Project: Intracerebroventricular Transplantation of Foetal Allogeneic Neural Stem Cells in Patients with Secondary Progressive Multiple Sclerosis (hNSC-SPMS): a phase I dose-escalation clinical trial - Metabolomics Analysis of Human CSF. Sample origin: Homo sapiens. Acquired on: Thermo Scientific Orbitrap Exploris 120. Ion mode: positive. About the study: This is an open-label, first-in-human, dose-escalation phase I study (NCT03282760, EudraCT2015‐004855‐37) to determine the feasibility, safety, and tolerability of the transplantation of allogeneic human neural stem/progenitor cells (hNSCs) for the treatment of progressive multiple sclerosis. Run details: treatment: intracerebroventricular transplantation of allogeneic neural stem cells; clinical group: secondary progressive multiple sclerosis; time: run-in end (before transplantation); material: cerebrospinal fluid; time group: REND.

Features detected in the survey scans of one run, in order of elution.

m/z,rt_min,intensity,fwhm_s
84.0809,1.90,1.2e5,6
265.1046,1.90,9.2e4,5
863.1043,1.90,9.1e4,2
862.4757,1.90,8.3e4,4
158.9861,1.90,8.0e4,7
282.2791,1.90,7.7e4,88
76.0393,1.90,7.6e4,3
165.0910,1.90,6.6e4,9
129.0911,1.90,6.0e4,3
139.0754,1.90,5.8e4,3
213.1597,1.90,4.8e5,1
193.0836,1.90,1.8e5,1
68.9935,1.90,1.6e5,9
104.5072,1.90,1.1e5,6
201.1850,1.90,9.7e4,1
195.1856,1.90,9.1e4,1
167.9985,1.90,8.1e4,15
130.0500,1.90,6.0e4,9
271.1516,1.91,6.8e5,1
184.1332,1.91,4.6e5,1
137.1326,1.91,2.4e5,1
243.1568,1.91,2.1e5,1
114.0173,1.91,2.1e5,8
116.0152,1.91,1.1e5,5
153.0910,1.91,1.0e5,6
188.1280,1.91,6.7e4,2
246.2428,1.91,8.3e5,1
248.1257,1.91,7.9e5,1
175.0341,1.91,2.4e5,3
327.1414,1.91,7.3e4,1
135.1169,1.91,6.8e4,2
195.1227,1.91,5.5e4,4
313.1624,1.91,4.9e4,2
198.1489,1.92,6.8e5,1
222.1464,1.92,5.1e5,1
216.1594,1.92,4.4e5,1
182.1539,1.92,4.1e5,1
268.1519,1.92,2.8e5,2
441.2460,1.92,2.5e5,2
90.0085,1.92,2.2e5,2
163.0389,1.92,1.8e5,1
285.1306,1.92,8.8e4,2
537.1498,1.92,8.1e4,16
95.5019,1.92,7.6e4,5
119.5231,1.92,7.3e4,8
325.1623,1.92,6.6e4,8
281.1357,1.92,6.5e4,5
253.1045,1.92,6.1e4,1
213.1486,1.92,6.0e4,3
321.1308,1.92,5.0e4,5
109.5242,1.92,4.8e4,12
140.0683,1.92,3.8e5,9
171.0139,1.92,3.0e5,1
255.0839,1.92,2.8e5,1
171.0992,1.92,2.7e5,1
314.2326,1.92,2.1e5,1
269.1362,1.92,1.9e5,1
115.0157,1.92,1.3e5,7
291.1957,1.92,1.0e5,1
115.0758,1.92,8.9e4,5
225.0604,1.92,5.3e4,7
309.1308,1.92,5.1e4,5
110.5219,1.93,7.8e5,16
250.1413,1.93,6.3e5,1
228.1594,1.93,3.5e5,1
109.5218,1.93,3.5e5,14
367.2091,1.93,2.5e5,2
197.0000,1.93,1.4e5,1
226.1802,1.93,7.2e4,1
311.1467,1.93,6.0e4,5
138.0550,1.93,5.4e4,3
105.5201,1.93,4.7e4,7
267.1566,1.93,3.4e5,2
153.0546,1.93,3.3e5,1
345.2272,1.93,3.2e5,1
127.1119,1.93,1.6e5,5
287.0174,1.93,1.2e5,1
145.1223,1.93,1.2e5,2
235.0941,1.93,1.1e5,4
265.0354,1.93,9.2e4,2
227.1642,1.93,8.0e4,5
223.0939,1.93,6.1e4,2
232.9855,1.93,8.3e5,1
109.0226,1.93,5.4e5,16
218.0424,1.93,3.4e5,1
181.9882,1.93,1.1e5,2
239.1616,1.93,1.0e5,3
324.9941,1.93,9.2e4,1
132.5313,1.93,7.8e4,13
110.0602,1.93,7.1e4,2
139.9633,1.93,6.0e4,2
138.9954,1.93,6.0e4,2
177.0398,1.94,7.0e5,1
168.0550,1.94,6.9e5,1
90.9768,1.94,6.4e5,1
150.0444,1.94,6.0e5,1
224.1621,1.94,4.5e5,1
191.0709,1.94,4.2e5,1
166.1121,1.94,3.9e5,1
159.9692,1.94,3.8e5,1
118.5278,1.94,3.4e5,14
169.0347,1.94,3.3e5,1
302.0200,1.94,3.3e5,1
199.1693,1.94,2.4e5,1
192.0507,1.94,2.2e5,1
383.2177,1.94,2.0e5,1
187.1327,1.94,1.9e5,2
169.1223,1.94,1.8e5,2
207.0868,1.94,1.8e5,1
135.0029,1.94,1.7e5,1
283.0304,1.94,1.7e5,2
180.9898,1.94,1.5e5,1
195.9934,1.94,1.5e5,16
341.0335,1.94,1.1e5,2
139.9880,1.94,1.1e5,10
184.1695,1.94,1.0e5,2
295.1902,1.94,9.7e4,2
112.5198,1.94,9.1e4,4
345.1884,1.94,8.8e4,1
174.0400,1.94,8.5e4,1
201.9910,1.94,6.4e4,3
369.3517,1.94,5.2e4,6
205.1311,1.94,3.4e5,1
279.1202,1.94,2.3e5,2
90.0085,1.94,2.1e5,4
593.1580,1.94,1.6e5,20
151.0242,1.94,1.5e5,1
151.1117,1.94,1.1e5,2
128.1071,1.94,1.0e5,2
152.9949,1.94,9.6e4,13
274.1650,1.94,7.3e4,2
201.1121,1.94,7.0e4,5
205.0835,1.94,6.8e4,1
309.2272,1.95,7.9e5,1
266.1727,1.95,7.2e5,1
244.1908,1.95,3.7e5,1
172.9563,1.95,3.5e5,4
99.0137,1.95,3.3e5,1
316.2482,1.95,1.7e5,1
174.9534,1.95,1.1e5,4
521.1358,1.95,1.0e5,17
326.2537,1.95,9.3e4,1
296.1832,1.95,8.3e4,1
202.1437,1.95,8.0e4,2
259.1541,1.95,5.9e4,8
160.0968,1.95,5.1e4,5
628.1952,1.95,4.4e5,11
207.0991,1.95,3.8e5,2
554.1762,1.95,3.0e5,17
110.5205,1.95,2.1e5,14
349.2585,1.95,1.5e5,1
313.2373,1.95,1.0e5,2
269.1386,1.95,9.4e4,6
293.1358,1.95,9.1e4,6
107.0705,1.96,2.2e5,2
131.5336,1.96,2.0e5,13
262.1413,1.96,1.8e5,1
181.1223,1.96,1.8e5,1
251.1252,1.96,1.6e5,6
247.2269,1.96,8.7e4,1
155.9934,1.96,8.6e4,8
89.0598,1.96,8.2e4,1
197.1172,1.96,8.1e4,6
225.1487,1.96,6.9e4,5
253.1409,1.96,5.5e4,2
241.1432,1.96,5.5e4,4
243.1955,1.96,5.0e4,4
174.0292,1.96,4.7e4,5
230.1751,1.96,7.4e5,1
252.1570,1.96,6.9e5,1
177.1274,1.96,6.3e5,1
367.2091,1.96,4.0e5,1
237.1096,1.96,8.1e4,2
206.1904,1.96,7.4e4,1
341.3051,1.96,6.7e4,14
215.1278,1.96,6.6e4,2
303.0584,1.96,5.9e4,5
101.0963,1.96,5.8e4,3
251.0890,1.96,5.3e4,1
157.0132,1.96,4.7e4,4
207.1591,1.97,8.7e5,1
327.2167,1.97,2.5e5,1
103.9555,1.97,2.1e5,16
265.1408,1.97,1.1e5,7
707.1696,1.97,1.0e5,12
291.1203,1.97,5.8e4,6
257.2224,1.97,7.0e5,1
242.1751,1.97,5.4e5,1
251.1617,1.97,3.4e5,1
329.1935,1.97,3.1e5,1
223.1301,1.97,1.2e5,3
115.0731,1.98,6.3e5,1
73.0468,1.98,2.3e5,1
91.0575,1.98,2.2e5,1
119.0138,1.98,1.6e5,16
273.1672,1.98,1.5e5,1
287.1464,1.98,1.3e5,1
131.0887,1.98,1.2e5,1
111.0806,1.98,6.8e4,2
211.0965,1.98,6.9e5,1
535.0355,1.98,4.3e5,1
123.9645,1.98,2.6e5,17
179.0637,1.98,2.3e5,1
249.1097,1.98,2.2e5,2
702.2141,1.98,1.4e5,9
227.1280,1.98,1.2e5,3
556.1727,1.98,9.2e4,16
153.1274,1.98,8.0e4,4
232.1308,1.98,6.9e4,1
183.0781,1.98,7.1e5,1
139.0754,1.98,2.5e5,1
323.2669,1.98,2.3e5,1
217.0811,1.98,1.2e5,2
185.1171,1.98,6.6e4,3
209.1174,1.98,6.1e4,8
429.0887,1.98,6.1e4,7
121.9663,1.99,4.3e5,17
198.1853,1.99,2.9e5,2
230.2478,1.99,2.7e5,1
181.1586,1.99,1.6e5,1
105.9537,1.99,1.2e5,17
129.1275,1.99,9.9e4,1
292.1882,1.99,9.2e4,1
307.1515,1.99,8.3e4,5
163.1481,1.99,7.7e4,1
255.1202,1.99,3.8e5,1
350.2227,1.99,2.3e5,1
311.1102,1.99,2.3e5,1
142.1227,1.99,1.5e5,1
99.0807,1.99,1.2e5,2
179.1066,1.99,8.9e4,1
310.1987,1.99,8.4e4,1
337.1622,1.99,6.9e4,6
309.2038,1.99,6.7e4,8
255.1593,1.99,5.5e4,5
280.1883,2.00,6.9e5,1
183.1379,2.00,5.1e5,2
258.2064,2.00,3.8e5,1
519.1391,2.00,3.3e5,23
161.0961,2.00,3.1e5,1
165.1274,2.00,2.9e5,1
238.1204,2.00,2.1e5,1
201.1486,2.00,1.8e5,2
295.1514,2.00,1.6e5,2
240.1569,2.00,1.4e5,1
555.1764,2.00,1.2e5,17
147.1168,2.00,1.0e5,1
245.2224,2.00,7.0e4,1
126.9721,2.00,6.3e4,13
709.1680,2.00,4.7e4,5
405.2848,2.00,8.1e5,2
151.1230,2.00,4.3e5,1
389.2511,2.00,3.8e5,1
426.2181,2.00,3.6e5,22
130.5334,2.00,2.5e5,14
203.0810,2.00,1.7e5,2
130.5217,2.00,1.5e5,13
369.2637,2.00,1.5e5,2
110.5188,2.00,1.3e5,17
272.2584,2.00,1.3e5,1
229.2162,2.00,1.2e5,1
250.6188,2.00,1.1e5,1
594.1583,2.00,8.0e4,20
323.1465,2.00,7.2e4,6
361.0796,2.01,4.6e5,1
288.2533,2.01,1.7e5,1
305.1359,2.01,5.4e4,5
669.1753,2.01,5.0e4,7
288.2897,2.01,3.3e5,2
422.3114,2.01,2.6e5,1
336.3262,2.01,8.9e4,14
230.1056,2.01,8.5e4,2
152.0164,2.01,7.8e4,1
544.3463,2.01,6.2e4,1
352.2460,2.01,5.2e4,4
80.9479,2.01,5.1e4,2
171.1492,2.02,7.5e5,1
285.0945,2.02,5.5e5,1
221.1148,2.02,4.3e5,2
804.2647,2.02,8.6e4,5
112.5197,2.02,8.2e4,4
297.1672,2.02,8.0e4,3
340.2847,2.02,4.6e4,3
278.1726,2.02,1.1e5,3
346.1988,2.02,1.0e5,2
383.2042,2.02,8.0e4,17
364.2095,2.02,7.8e4,8
805.2649,2.02,7.4e4,5
155.0703,2.02,7.3e4,1
256.1907,2.02,6.8e4,2
261.1098,2.02,6.2e4,3
245.2112,2.02,5.9e4,5
293.1959,2.02,5.9e5,1
263.1254,2.02,3.5e5,2
310.2225,2.02,1.8e5,1
286.2741,2.02,1.4e5,2
267.1927,2.02,1.4e5,2
246.1464,2.02,1.4e5,1
241.1435,2.02,1.3e5,2
277.1410,2.02,1.2e5,6
115.0768,2.02,1.1e5,2
137.1074,2.02,9.3e4,1
595.2225,2.02,9.2e4,5
365.1935,2.02,7.0e4,14
224.1646,2.02,6.5e4,1
433.7993,2.02,6.5e4,4
155.9933,2.02,6.1e4,1
286.2014,2.02,5.4e4,1
185.1536,2.02,4.7e4,1
319.1516,2.02,4.7e4,2
186.1308,2.03,3.3e5,9
161.0812,2.03,2.3e5,1
199.1304,2.03,4.1e5,1
306.2040,2.03,2.6e5,1
181.0859,2.03,1.3e5,2
420.7637,2.03,5.7e4,5
197.1172,2.03,5.0e4,3
242.1751,2.03,4.7e4,1
230.2479,2.04,5.2e5,1
523.1148,2.04,1.2e5,6
279.1563,2.04,1.1e5,8
258.1700,2.04,8.9e4,2
271.1514,2.04,7.5e4,2
351.1780,2.04,4.7e4,6
252.1934,2.04,6.1e5,1
279.0393,2.04,4.8e5,1
227.2006,2.04,2.5e5,1
101.0599,2.04,1.1e5,2
324.2147,2.04,1.1e5,2
327.1414,2.04,8.3e4,3
321.1672,2.04,8.0e4,4
339.1415,2.04,5.1e4,1
415.0524,2.05,5.9e5,2
357.0493,2.05,2.9e5,2
237.1459,2.05,1.3e5,1
233.1147,2.05,1.2e5,2
338.2666,2.05,9.5e4,1
270.2064,2.05,7.9e4,4
358.0483,2.05,7.0e4,2
359.0285,2.05,5.5e4,2
284.9612,2.05,5.4e5,1
286.9582,2.05,5.2e5,1
365.2775,2.05,3.7e5,1
258.2064,2.05,2.7e5,1
797.1622,2.05,2.2e5,9
179.1430,2.05,2.0e5,2
447.2929,2.05,2.0e5,1
296.2584,2.05,1.8e5,2
215.1641,2.05,1.6e5,2
520.1390,2.05,1.5e5,21
240.1959,2.05,1.4e5,1
311.1828,2.05,1.4e5,2
271.1904,2.05,8.6e4,2
442.3375,2.05,8.1e4,1
351.2143,2.05,6.7e4,12
141.1275,2.05,6.3e4,4
115.0765,2.05,6.0e4,6
155.9936,2.05,5.4e4,4
225.1849,2.05,5.0e4,11
191.1050,2.05,4.9e4,2
193.1223,2.05,4.7e4,4
292.2271,2.05,4.5e4,4
209.1536,2.06,6.3e5,1
521.1184,2.06,4.2e5,7
313.1622,2.06,4.2e5,1
197.1536,2.06,2.8e5,2
336.2509,2.06,2.5e5,2
161.1325,2.06,1.4e5,1
90.0083,2.06,1.2e5,3
391.3327,2.06,7.2e4,6
375.2118,2.06,4.6e5,2
741.1959,2.06,2.9e5,9
255.1564,2.06,1.6e5,1
760.5864,2.06,9.2e4,12
397.3245,2.06,8.8e4,10
631.1926,2.06,6.9e4,11
267.1957,2.06,6.7e4,13
311.2200,2.06,6.6e4,8
349.1985,2.06,6.2e4,7
436.2670,2.06,5.1e4,7
503.1078,2.06,4.8e4,4
538.1449,2.07,8.2e5,7
226.1802,2.07,5.6e5,1
228.2686,2.07,4.0e5,2
443.1995,2.07,1.6e5,1
125.0962,2.07,1.3e5,1
234.1139,2.07,9.2e4,1
287.2217,2.07,8.3e4,1
579.1742,2.07,6.1e4,1
328.2483,2.07,4.9e4,2
235.1305,2.07,7.8e5,1
307.2357,2.07,4.8e5,1
302.3054,2.07,4.3e5,1
213.6005,2.07,3.8e5,2
113.0711,2.07,2.5e5,1
195.1380,2.07,1.8e5,1
318.3003,2.07,1.3e5,1
185.1172,2.07,1.1e5,2
384.8267,2.07,8.8e4,4
385.1674,2.07,8.3e4,1
